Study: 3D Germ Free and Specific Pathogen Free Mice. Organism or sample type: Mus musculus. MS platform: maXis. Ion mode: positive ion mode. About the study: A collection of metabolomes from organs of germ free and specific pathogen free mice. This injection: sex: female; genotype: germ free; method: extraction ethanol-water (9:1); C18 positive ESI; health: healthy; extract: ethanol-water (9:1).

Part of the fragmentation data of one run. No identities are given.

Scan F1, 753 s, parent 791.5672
strong (>30%): 791.5711 184.0719 216.9224 788.6013 789.5498
medium (5-30%): 245.0117 352.9189 619.4915 371.2437 435.2945 226.9531 453.0189 206.8923 618.3146

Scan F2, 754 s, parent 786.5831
strong (>30%): 786.5823 784.5626
medium (5-30%): 465.1740 368.0406 266.9801 390.3028 287.1839 284.9045 486.9454 273.1212 433.0367 237.1323 511.1634 218.9189

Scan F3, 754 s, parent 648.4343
strong (>30%): 646.4424 215.1530 294.9328 81.0783 226.9463 348.4107 117.0991 467.3116 200.1179 159.9778 295.9408 340.0976 242.2841 258.1644

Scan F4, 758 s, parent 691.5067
strong (>30%): 691.5068
medium (5-30%): 689.4899 579.3785 577.3711 580.3951
weak (<5%): 463.9768 382.9610 508.1950 242.2894 251.1595 123.0465 277.2188 50.8972 613.9448

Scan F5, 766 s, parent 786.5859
strong (>30%): 786.5870
medium (5-30%): 184.0691 784.5729 297.1014 734.5175 177.1263 675.4723 404.9737 221.1191 300.9760 300.8518 184.8947 606.0982 393.1997

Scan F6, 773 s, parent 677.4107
strong (>30%): 677.4138
medium (5-30%): 200.9627 573.3538 163.1113 204.9903 634.2355 287.0909 315.1936 349.9167 371.1608 268.9109 611.8978 321.1932 203.0625

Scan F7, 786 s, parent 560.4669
strong (>30%): 515.3139 513.4019 536.3581 95.0930 406.2480 257.0977 516.3331 237.9953 457.2675 557.4268 330.8295 287.1187 320.8911 197.1531

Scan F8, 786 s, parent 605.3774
strong (>30%): 537.3893 538.3890
medium (5-30%): 603.4117 539.3970 603.4780 206.1028 118.9774 117.0922 90.9866 232.9715 600.6107 537.5682 175.1044 234.1410

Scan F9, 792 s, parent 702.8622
strong (>30%): 226.9549
medium (5-30%): 362.9257 158.9692 430.9092 538.4166 294.9381 322.1692 350.1574 190.0657 248.0018 69.9943 305.1665 537.4116 326.9967

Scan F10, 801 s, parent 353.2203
strong (>30%): 148.0927 230.1417
medium (5-30%): 124.0928 147.0925 254.1378 107.0666 145.9760 178.9433 213.1130 255.1338 114.9564 116.9818 247.9992 292.1651
